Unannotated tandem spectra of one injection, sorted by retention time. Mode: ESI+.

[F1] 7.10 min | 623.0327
(331.9517;134); (393.9688;189); (413.9756;123); (455.9875;146); (475.9939;200); (477.9875;381); (540.0049;999); (541.0075;125); (558.0173;282); (623.0323;941)

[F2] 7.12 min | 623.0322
(331.9518;142); (393.9685;282); (413.9763;147); (415.9712;170); (455.9871;212); (475.9950;233); (477.9892;384); (540.0048;999); (558.0161;375); (623.0312;878)

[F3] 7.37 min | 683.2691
(466.2366;191); (503.2437;203); (504.2390;204); (579.2626;446); (596.2635;797); (597.2670;277); (623.2549;403); (624.2511;315); (625.2620;165); (683.2701;999)

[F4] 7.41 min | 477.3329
(95.0834;108); (105.0668;82); (135.1131;127); (138.0538;112); (147.1121;88); (191.1011;86); (315.2263;87); (355.2244;173); (439.3195;110); (477.3304;999)

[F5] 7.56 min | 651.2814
(461.2290;14); (533.2524;31); (534.2584;15); (575.2650;15); (591.2603;99); (592.2621;30); (593.2737;214); (594.2801;78); (595.2869;14); (651.2802;999)

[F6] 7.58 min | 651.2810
(460.2180;15); (505.2212;13); (533.2546;33); (534.2527;14); (591.2553;96); (592.2617;38); (593.2745;249); (594.2766;78); (595.2814;19); (651.2797;999)

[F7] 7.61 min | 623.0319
(331.9547;125); (393.9680;236); (413.9737;178); (415.9682;143); (455.9846;204); (475.9915;248); (477.9867;425); (540.0025;999); (558.0151;351); (623.0293;968)

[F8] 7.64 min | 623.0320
(393.9698;206); (413.9738;136); (415.9703;161); (455.9891;177); (475.9929;209); (477.9875;399); (540.0050;999); (541.0071;128); (558.0156;340); (623.0308;941)

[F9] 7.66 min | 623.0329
(393.9694;251); (413.9750;134); (415.9715;131); (455.9869;189); (475.9936;263); (477.9896;381); (540.0051;999); (541.0099;109); (558.0153;322); (623.0312;879)

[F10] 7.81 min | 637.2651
(491.2148;170); (492.2075;67); (502.2405;58); (550.2560;385); (551.2657;126); (575.2636;205); (576.2756;96); (577.2462;69); (635.2861;999); (637.2729;219)

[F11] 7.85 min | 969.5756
(347.0930;210); (363.0891;213); (659.3583;308); (843.4734;250); (883.5023;163); (923.5334;423); (924.5249;211); (951.5582;262); (952.5711;169); (969.5771;999)

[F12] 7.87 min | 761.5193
(125.0926;47); (171.1005;47); (184.0707;999); (185.0753;53); (189.1112;210); (315.1425;84); (411.3601;480); (412.3632;157); (429.3720;665); (430.3744;199)

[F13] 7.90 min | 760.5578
(138.0885;339); (184.0708;999); (185.0750;97); (257.2243;109); (272.2563;326); (273.2190;124); (274.2506;144); (275.2386;99); (290.2453;180); (308.2550;148)

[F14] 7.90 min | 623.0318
(331.9520;143); (393.9688;258); (413.9734;151); (415.9748;146); (455.9868;179); (475.9917;261); (477.9893;407); (540.0052;914); (558.0156;284); (623.0328;999)

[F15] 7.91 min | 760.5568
(138.0882;187); (184.0709;999); (185.0741;70); (257.2245;76); (272.2563;186); (274.2498;103); (275.2374;55); (278.2452;60); (290.2448;114); (308.2556;80)

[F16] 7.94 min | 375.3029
(157.0987;180); (195.1147;285); (209.1301;293); (211.1455;201); (223.1466;281); (235.1458;585); (249.1618;777); (250.1684;798); (251.1758;460); (375.3034;999)

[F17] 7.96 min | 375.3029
(157.0981;345); (195.1145;395); (209.1300;421); (211.1452;204); (223.1465;401); (235.1465;544); (249.1618;999); (250.1704;768); (251.1763;545); (375.3029;929)

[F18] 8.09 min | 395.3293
(157.0987;445); (185.1297;360); (197.1300;528); (199.1450;493); (211.1457;999); (213.1604;517); (223.1466;367); (225.1622;437); (251.1768;686); (253.1926;554)

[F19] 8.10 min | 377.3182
(142.0741;103); (149.1299;101); (157.0984;999); (158.1024;128); (159.1142;597); (171.1136;103); (197.1299;81); (251.1771;64); (253.1937;78); (377.3185;719)

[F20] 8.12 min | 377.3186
(142.0747;98); (149.1295;115); (157.0986;999); (158.1027;114); (159.1140;560); (171.1139;89); (197.1287;80); (251.1759;73); (253.1929;62); (377.3184;566)

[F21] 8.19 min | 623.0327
(331.9514;140); (393.9681;218); (413.9750;153); (415.9733;137); (455.9857;171); (475.9952;193); (477.9874;349); (540.0052;999); (558.0164;333); (623.0311;841)

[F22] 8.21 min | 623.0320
(393.9686;184); (413.9753;149); (415.9713;120); (455.9861;231); (475.9923;213); (477.9879;375); (540.0049;999); (541.0082;120); (558.0159;332); (623.0323;999)

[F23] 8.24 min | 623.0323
(331.9521;142); (393.9703;220); (413.9735;106); (415.9703;146); (455.9865;205); (475.9931;216); (477.9868;388); (540.0064;977); (558.0179;311); (623.0319;999)

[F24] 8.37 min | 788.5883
(138.0890;707); (156.0981;256); (184.0704;999); (257.2243;275); (273.2196;313); (274.2509;324); (275.2341;289); (290.2454;531); (300.2884;822); (308.2569;402)

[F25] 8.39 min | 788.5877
(138.0894;183); (156.1009;56); (184.0711;999); (185.0771;67); (273.2202;93); (274.2281;67); (290.2486;89); (300.2874;107); (308.2528;58); (593.2740;82)

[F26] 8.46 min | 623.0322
(331.9524;164); (393.9709;204); (413.9763;199); (455.9860;173); (475.9942;210); (477.9882;401); (540.0056;999); (558.0151;329); (621.3075;174); (623.0304;948)

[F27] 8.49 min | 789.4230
(159.1113;66); (184.0719;999); (185.0737;114); (245.2254;87); (274.2513;148); (275.2349;124); (556.5096;88); (592.2629;69); (593.2758;176); (789.4247;296)

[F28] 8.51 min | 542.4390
(128.0690;129); (140.0678;758); (141.0516;175); (158.0789;999); (159.0821;119); (176.0891;655); (506.4195;92); (524.4285;365); (525.4364;95); (542.4401;598)

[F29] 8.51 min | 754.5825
(145.0979;73); (184.0707;999); (245.2252;82); (257.2238;142); (274.2515;263); (275.2356;164); (276.2416;50); (292.2607;74); (556.5055;58); (574.5161;74)

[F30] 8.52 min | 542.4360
(112.0725;76); (128.0681;187); (140.0678;831); (141.0523;158); (141.0726;93); (158.0780;999); (176.0896;493); (524.4285;235); (525.4321;173); (542.4404;412)

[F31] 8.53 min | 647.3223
(459.2149;93); (460.2220;68); (533.2514;238); (534.2542;70); (587.3019;187); (588.3006;77); (592.2672;284); (593.2712;295); (645.4872;99); (647.3212;999)

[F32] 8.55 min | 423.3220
(95.0842;214); (105.0679;186); (109.0981;175); (123.1137;168); (151.1443;222); (161.1298;175); (175.1419;165); (203.1763;146); (219.1707;220); (423.3202;999)

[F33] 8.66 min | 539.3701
(123.1132;46); (135.1145;37); (142.0840;73); (162.0770;60); (183.0600;41); (282.2778;174); (521.3595;500); (522.3639;169); (523.3530;38); (539.3691;999)

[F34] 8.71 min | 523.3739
(445.3387;25); (483.3413;20); (505.3640;999); (506.3672;357); (507.3705;63); (521.3593;35); (523.3731;363)

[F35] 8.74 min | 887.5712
(531.2375;141); (559.2330;90); (591.2587;999); (592.2632;396); (593.2643;94); (608.2615;147); (609.2691;482); (610.2743;168); (869.5589;79); (887.5692;153)

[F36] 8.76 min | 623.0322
(331.9539;141); (393.9698;248); (413.9781;160); (415.9739;153); (455.9876;192); (475.9935;206); (477.9907;351); (540.0067;999); (558.0172;317); (623.0329;910)

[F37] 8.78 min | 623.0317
(393.9690;240); (413.9771;163); (415.9719;153); (455.9868;202); (475.9934;198); (477.9886;413); (540.0060;967); (541.0096;122); (558.0171;309); (623.0321;999)

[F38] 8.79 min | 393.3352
(109.0258;225); (127.0363;999); (141.0516;93); (169.0841;117); (183.0997;184); (197.1162;155); (211.1315;130); (225.1470;92); (239.1643;88); (267.1944;84)

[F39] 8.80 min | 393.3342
(109.0259;260); (115.0376;90); (127.0360;999); (128.0395;83); (141.0508;124); (169.0836;102); (183.0992;141); (197.1155;108); (211.1302;145); (239.1635;74)

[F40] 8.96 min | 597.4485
(146.1005;24); (163.1448;27); (411.3618;300); (412.3661;67); (443.3528;41); (469.3718;31); (487.3749;88); (488.3770;36); (554.4352;23); (597.4486;999)

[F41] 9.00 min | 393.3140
(134.0942;74); (157.0985;68); (183.1122;85); (209.1278;63); (241.1589;88); (253.1575;190); (267.1721;84); (268.1800;999); (269.1860;148); (393.3146;330)

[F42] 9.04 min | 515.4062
(109.1016;44); (147.0411;55); (193.1164;999); (194.1182;184); (237.1055;131); (247.0594;68); (248.0545;26); (266.0634;33); (498.3607;27); (513.3560;28)

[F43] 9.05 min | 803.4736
(492.1744;31); (533.2525;441); (534.2598;139); (535.2596;37); (592.2661;391); (593.2731;999); (594.2761;409); (595.2807;80); (801.4589;463); (803.4711;149)

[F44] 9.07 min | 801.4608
(474.1661;86); (492.1772;497); (493.1778;178); (533.2521;350); (534.2575;171); (592.2645;378); (593.2734;999); (594.2758;351); (595.2820;86); (801.4542;441)

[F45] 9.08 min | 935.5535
(520.2425;369); (591.2668;271); (592.2688;314); (593.2732;950); (675.3120;334); (899.5307;310); (915.5201;283); (917.5274;456); (933.5446;673); (935.5559;999)

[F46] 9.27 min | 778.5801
(181.1219;5); (184.0698;33); (341.3032;6); (348.2841;9); (496.3271;7); (497.3200;5); (775.5834;6); (778.5817;999)

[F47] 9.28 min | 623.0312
(351.9585;132); (393.9689;193); (413.9765;161); (415.9693;132); (455.9858;151); (475.9912;260); (477.9889;330); (540.0045;999); (558.0180;363); (623.0331;959)

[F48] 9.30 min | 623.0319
(331.9503;150); (351.9603;126); (393.9683;200); (415.9702;165); (455.9873;236); (475.9928;229); (477.9894;388); (540.0055;917); (558.0168;293); (623.0339;999)

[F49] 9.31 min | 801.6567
(133.0976;116); (247.2412;113); (259.2413;248); (276.2665;999); (277.2668;180); (300.2859;226); (396.3442;238); (558.5276;240); (576.5366;213); (577.5367;111)

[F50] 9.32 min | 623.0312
(331.9530;101); (393.9707;234); (413.9734;150); (415.9726;156); (455.9885;233); (475.9934;238); (477.9890;445); (540.0061;999); (558.0178;351); (623.0325;950)

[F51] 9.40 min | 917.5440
(591.2568;353); (592.2648;219); (593.2703;535); (605.2393;352); (625.2651;999); (642.2677;260); (643.2783;500); (901.5488;578); (902.5495;233); (917.5475;397)

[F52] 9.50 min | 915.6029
(520.2446;91); (533.2549;81); (591.2613;54); (592.2688;96); (593.2757;221); (594.2770;78); (605.2419;65); (623.2458;72); (659.3600;105); (915.6016;999)

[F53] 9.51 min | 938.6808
(313.2721;999); (314.2735;158); (339.2887;86); (551.5098;266); (578.5196;106); (639.2487;91); (918.5456;92); (919.5606;89); (935.5508;141); (936.5370;88)

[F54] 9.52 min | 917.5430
(520.2418;320); (533.2502;254); (552.2651;233); (579.2222;378); (592.2632;329); (593.2756;698); (594.2798;328); (639.2446;548); (915.6005;999); (917.5459;396)

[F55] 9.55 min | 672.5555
(111.0412;69); (165.0882;999); (166.0919;104); (181.1195;419); (182.1230;45); (203.1048;74); (205.1180;61); (217.1214;115); (427.3560;97); (429.3724;116)

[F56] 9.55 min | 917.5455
(520.2425;343); (533.2516;379); (591.2599;428); (592.2642;348); (593.2759;999); (594.2780;374); (705.3288;455); (773.4268;350); (915.6091;306); (917.5371;373)

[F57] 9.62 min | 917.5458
(520.2442;467); (551.2676;209); (579.2217;371); (593.2747;515); (594.2746;214); (623.2469;255); (639.2426;525); (745.3578;981); (746.3582;566); (917.5413;999)

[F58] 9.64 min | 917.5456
(520.2446;345); (551.2643;261); (575.2680;317); (593.2767;513); (594.2783;223); (623.2540;276); (639.2443;217); (745.3538;999); (746.3626;525); (917.5427;846)

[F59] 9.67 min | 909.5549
(567.2592;347); (568.2634;225); (626.2718;321); (627.2798;999); (628.2832;609); (631.2531;351); (905.5848;601); (906.5847;853); (907.5840;427); (909.5601;201)

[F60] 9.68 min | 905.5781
(567.2618;396); (568.2626;166); (593.2715;103); (626.2733;350); (627.2814;999); (628.2866;323); (629.2877;77); (885.5566;90); (903.5635;112); (905.5803;814)

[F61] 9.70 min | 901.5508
(567.2635;459); (592.2708;351); (593.2784;915); (607.2548;610); (626.2716;456); (627.2858;999); (883.5246;398); (885.5594;690); (886.5573;482); (901.5510;907)

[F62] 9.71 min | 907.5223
(569.2026;999); (570.2050;448); (571.2057;263); (597.1967;231); (601.2297;134); (628.2183;287); (629.2225;792); (630.2276;367); (631.2253;206); (905.5727;121)

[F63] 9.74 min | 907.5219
(569.2001;869); (570.2075;497); (593.2774;412); (629.2236;519); (630.2268;416); (631.2465;485); (886.5534;604); (903.5607;617); (904.5646;999); (905.5718;426)

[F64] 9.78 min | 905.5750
(593.2647;304); (594.2750;190); (624.2520;206); (626.2670;436); (627.2834;999); (628.2773;394); (885.5505;414); (886.5666;210); (903.5601;370); (905.5775;361)

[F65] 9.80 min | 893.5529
(161.1331;30); (539.2407;999); (540.2455;361); (541.2447;74); (571.2769;26); (583.2390;43); (614.2437;77); (615.2570;182); (616.2555;51); (893.5502;167)

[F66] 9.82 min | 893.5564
(539.2399;999); (540.2465;303); (541.2468;48); (583.2294;32); (614.2526;53); (615.2525;163); (616.2654;45); (893.5493;119)

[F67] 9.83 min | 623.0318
(331.9559;192); (393.9665;197); (413.9711;185); (455.9818;302); (475.9957;207); (477.9873;480); (540.0007;999); (541.0069;170); (558.0191;479); (623.0317;981)

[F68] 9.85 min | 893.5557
(539.2403;999); (540.2427;357); (541.2436;54); (583.2354;31); (614.2450;21); (615.2552;174); (616.2636;72); (893.5552;128)

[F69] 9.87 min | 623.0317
(331.9498;201); (393.9720;258); (413.9718;233); (415.9649;200); (455.9883;198); (475.9913;213); (477.9910;332); (540.0086;999); (558.0139;180); (623.0292;856)

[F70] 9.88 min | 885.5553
(533.2557;598); (534.2552;145); (592.2652;479); (593.2762;999); (594.2729;333); (595.2794;162); (609.2642;140); (867.5430;659); (868.5542;276); (885.5577;610)

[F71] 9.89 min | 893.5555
(539.2407;999); (540.2433;379); (541.2484;73); (583.2253;27); (614.2472;22); (615.2561;182); (616.2615;51); (893.5541;137)

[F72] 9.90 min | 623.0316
(353.9575;156); (393.9685;249); (415.9688;233); (455.9857;292); (475.9936;243); (477.9863;458); (540.0034;914); (541.0120;231); (558.0179;243); (623.0319;999)

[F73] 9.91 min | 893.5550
(538.2333;21); (539.2405;999); (540.2446;355); (541.2461;66); (583.2294;31); (614.2499;29); (615.2558;167); (616.2593;54); (893.5552;136)

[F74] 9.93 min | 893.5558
(539.2402;999); (540.2435;340); (541.2451;62); (583.2319;26); (614.2487;25); (615.2549;151); (616.2590;61); (893.5541;138)

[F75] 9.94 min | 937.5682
(432.1878;222); (492.2102;790); (493.2106;126); (599.2465;431); (627.2462;631); (628.2481;293); (629.2496;99); (659.2709;999); (660.2740;238); (937.5607;95)

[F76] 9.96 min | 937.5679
(432.1929;147); (460.1906;126); (492.2083;805); (493.2127;198); (599.2504;298); (600.2511;142); (627.2419;999); (628.2465;304); (659.2689;807); (660.2703;226)

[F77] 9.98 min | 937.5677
(404.1914;158); (492.2112;706); (493.2188;220); (599.2475;401); (600.2524;133); (627.2447;817); (628.2479;351); (659.2720;999); (660.2709;278); (937.5734;111)

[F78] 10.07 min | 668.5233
(95.0835;160); (163.1086;485); (189.1620;299); (313.1774;310); (314.1796;182); (339.1487;354); (605.4589;999); (606.4627;575); (623.4748;374); (624.4673;326)

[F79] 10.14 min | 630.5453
(189.1632;169); (191.1769;307); (203.1742;148); (217.1584;465); (227.1740;161); (285.2172;179); (405.3499;999); (406.3536;291); (423.3623;453); (424.3600;177)

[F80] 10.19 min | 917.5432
(561.2174;258); (593.2803;488); (621.2343;686); (622.2322;263); (639.2408;287); (673.3002;334); (679.3146;314); (691.3083;999); (692.3127;536); (903.5612;233)

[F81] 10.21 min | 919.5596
(591.2550;297); (593.2756;497); (594.2775;222); (621.2380;224); (673.3052;328); (691.3142;999); (692.3188;442); (901.5397;238); (902.5499;189); (919.5607;676)

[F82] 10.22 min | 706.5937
(201.1215;87); (331.1855;74); (423.3593;75); (495.2578;72); (551.3261;258); (552.3329;89); (607.3954;91); (663.4510;88); (704.6141;84); (706.5973;999)

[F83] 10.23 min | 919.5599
(593.2757;616); (594.2792;231); (607.2563;292); (625.2729;227); (635.2924;605); (639.2834;418); (691.3186;487); (901.5524;288); (917.5549;343); (919.5573;999)

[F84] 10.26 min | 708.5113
(439.2003;115); (495.2651;999); (496.2683;209); (551.3302;894); (552.3301;284); (607.3909;808); (608.3941;351); (609.3958;121); (663.4537;514); (664.4581;223)

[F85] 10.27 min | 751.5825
(243.1374;72); (259.1665;322); (260.1743;327); (261.1811;999); (262.1773;116); (285.8401;75); (577.5264;94); (749.5499;97); (749.5892;92); (751.5900;415)

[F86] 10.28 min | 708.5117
(439.2020;196); (495.2652;966); (496.2687;271); (551.3282;999); (552.3314;328); (553.3353;58); (607.3912;772); (608.3948;297); (663.4532;461); (664.4568;206)

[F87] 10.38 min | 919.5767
(578.2882;196); (581.2746;432); (593.2772;194); (622.2795;174); (640.2858;173); (641.2981;777); (642.3049;247); (901.5519;271); (917.5491;290); (919.5844;999)

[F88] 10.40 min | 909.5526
(533.2527;212); (555.2320;999); (556.2410;446); (592.2621;343); (593.2742;396); (611.2922;210); (887.5613;338); (905.5757;818); (906.5803;885); (907.5782;436)

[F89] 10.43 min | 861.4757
(240.2082;56); (339.3022;56); (521.2426;59); (565.2684;73); (566.2510;59); (583.2506;167); (605.2339;132); (625.2590;60); (633.4920;86); (861.4744;999)

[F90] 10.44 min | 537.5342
(281.2931;137); (282.2772;999); (283.2812;173); (299.3047;108); (300.3076;25)

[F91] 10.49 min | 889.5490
(539.2414;781); (551.2291;513); (592.2647;180); (593.2775;635); (594.2786;352); (609.2653;250); (610.2399;267); (611.2493;999); (612.2524;305); (889.5538;693)

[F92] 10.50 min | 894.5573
(539.2412;999); (540.2464;406); (541.2481;77); (583.2314;56); (612.2572;61); (614.2482;45); (615.2570;313); (616.2569;143); (890.5602;56); (894.5483;201)

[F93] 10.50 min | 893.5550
(539.2399;999); (540.2423;338); (541.2524;49); (583.2307;55); (611.2479;83); (612.2517;51); (615.2571;281); (616.2599;105); (890.5526;45); (893.5540;185)

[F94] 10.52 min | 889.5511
(539.2418;999); (540.2448;147); (551.2330;93); (593.2756;434); (594.2839;137); (611.2481;162); (615.2580;306); (664.6329;86); (887.5598;172); (889.5579;179)

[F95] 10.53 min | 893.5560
(539.2405;999); (540.2427;322); (541.2420;46); (542.2567;30); (583.2357;28); (614.2539;31); (615.2556;330); (616.2589;119); (664.6257;24); (893.5533;253)

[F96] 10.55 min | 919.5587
(506.2587;273); (563.2588;312); (578.2881;582); (591.2615;258); (622.2779;233); (639.2814;430); (641.2928;330); (901.5515;323); (902.5580;250); (919.5548;999)

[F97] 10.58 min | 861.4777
(162.1360;54); (175.1416;59); (283.0174;100); (293.2727;54); (329.0232;51); (426.8592;56); (583.2288;97); (583.2656;105); (605.2320;187); (861.4739;999)

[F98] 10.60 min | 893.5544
(539.2415;999); (540.2422;353); (593.2674;105); (594.2729;201); (595.2868;168); (615.2564;239); (616.2659;125); (889.5783;310); (890.5870;203); (893.5493;145)

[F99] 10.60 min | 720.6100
(123.1109;44); (135.1145;44); (167.0712;53); (411.3592;63); (437.2032;57); (577.5444;48); (619.4776;51); (718.4490;66); (718.5903;103); (720.6072;999)

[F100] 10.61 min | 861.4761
(131.0797;100); (173.1358;131); (283.0181;90); (314.2495;80); (373.2192;73); (583.2538;154); (584.2585;153); (605.2282;223); (718.5422;73); (861.4759;999)

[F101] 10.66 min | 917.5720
(565.2591;153); (579.2531;254); (580.2666;143); (591.2633;999); (592.2554;324); (607.2504;225); (639.2827;286); (640.2710;144); (677.2986;355); (917.5749;244)

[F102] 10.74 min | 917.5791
(503.2475;237); (521.2495;199); (579.2578;599); (607.2538;419); (639.2811;999); (640.2838;422); (885.5535;470); (886.5449;309); (901.5537;212); (917.5789;564)

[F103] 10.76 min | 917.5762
(552.2634;219); (565.2621;242); (579.2602;920); (580.2717;278); (607.2513;681); (608.2560;199); (639.2792;999); (640.2796;261); (885.5540;616); (917.5771;825)

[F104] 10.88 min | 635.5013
(268.0046;47); (310.3104;49); (421.3410;89); (569.4544;58); (617.4890;999); (617.6305;47); (618.4925;558); (619.5147;54); (619.6025;53); (635.5071;479)

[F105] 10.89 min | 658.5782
(137.1299;124); (189.1614;205); (191.1773;322); (217.1556;262); (219.1773;204); (227.1797;135); (241.1971;147); (405.3512;999); (406.3503;278); (423.3577;270)

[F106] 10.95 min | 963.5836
(545.2073;113); (549.2416;131); (621.2371;999); (621.2963;103); (622.2407;512); (653.2670;242); (654.2571;97); (909.5425;79); (931.5582;89); (932.5601;117)

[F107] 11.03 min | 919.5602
(503.2459;115); (607.2488;167); (639.2455;236); (640.2471;106); (641.2578;118); (832.5473;136); (833.5488;100); (901.5552;132); (902.5563;129); (919.5587;999)

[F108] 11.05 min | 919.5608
(503.2415;310); (565.2400;115); (623.2569;177); (625.2681;137); (641.2688;194); (832.5527;212); (901.5509;344); (902.5505;190); (903.5519;109); (919.5582;999)

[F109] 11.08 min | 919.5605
(503.2544;120); (563.2261;183); (623.2504;209); (624.2482;131); (641.2606;218); (642.2639;154); (832.5543;122); (901.5558;261); (902.5646;175); (919.5606;999)

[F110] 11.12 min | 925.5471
(551.2012;116); (553.2154;176); (571.2303;195); (597.2058;138); (629.2406;452); (645.2265;152); (646.2384;162); (647.2491;705); (648.2499;212); (925.5500;999)

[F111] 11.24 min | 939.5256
(541.2177;106); (556.1971;166); (557.1873;115); (573.2432;89); (617.2320;219); (629.2236;193); (630.2253;125); (661.2289;999); (662.2296;447); (939.5187;419)

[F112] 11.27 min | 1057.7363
(243.2014;27); (261.2217;20); (303.2271;23); (335.2553;70); (337.2654;35); (423.2695;22); (779.5071;120); (780.5226;49); (781.4997;23); (1057.7310;999)

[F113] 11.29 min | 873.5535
(535.2336;498); (536.2363;115); (592.2733;50); (593.2733;128); (594.2519;210); (595.2571;999); (596.2517;275); (597.2648;92); (871.5765;108); (873.5550;444)

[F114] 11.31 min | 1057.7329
(95.0824;20); (102.1272;19); (163.1466;26); (335.2561;66); (336.2594;24); (467.3141;19); (779.5068;127); (780.5161;68); (781.5132;19); (1057.7340;999)

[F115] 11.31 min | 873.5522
(533.2601;29); (535.2339;508); (536.2354;200); (592.2624;25); (593.2676;60); (594.2453;209); (595.2535;999); (596.2575;340); (597.2582;68); (873.5552;437)

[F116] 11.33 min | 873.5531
(535.2347;593); (536.2356;223); (537.2348;55); (567.2532;35); (593.2767;53); (594.2427;256); (595.2522;999); (596.2578;286); (597.2638;90); (873.5527;433)

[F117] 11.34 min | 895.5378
(113.0634;38); (541.2187;999); (542.2196;307); (543.2218;79); (585.2004;44); (617.2391;306); (618.2446;91); (832.5541;34); (891.5847;40); (895.5444;146)

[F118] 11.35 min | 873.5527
(534.2618;48); (535.2329;548); (536.2388;188); (593.2758;108); (594.2466;242); (595.2545;999); (596.2600;317); (597.2633;86); (871.5806;62); (873.5515;364)

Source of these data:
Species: Atta texana
Acquired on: maXis
Setting: fungus garden layer A
Extract: dichloromethane-methanol (2:1)
Material: fungus garden
Method: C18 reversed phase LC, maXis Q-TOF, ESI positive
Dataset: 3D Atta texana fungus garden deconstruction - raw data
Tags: Atta texana, Fungus-growing Atta texana
Repository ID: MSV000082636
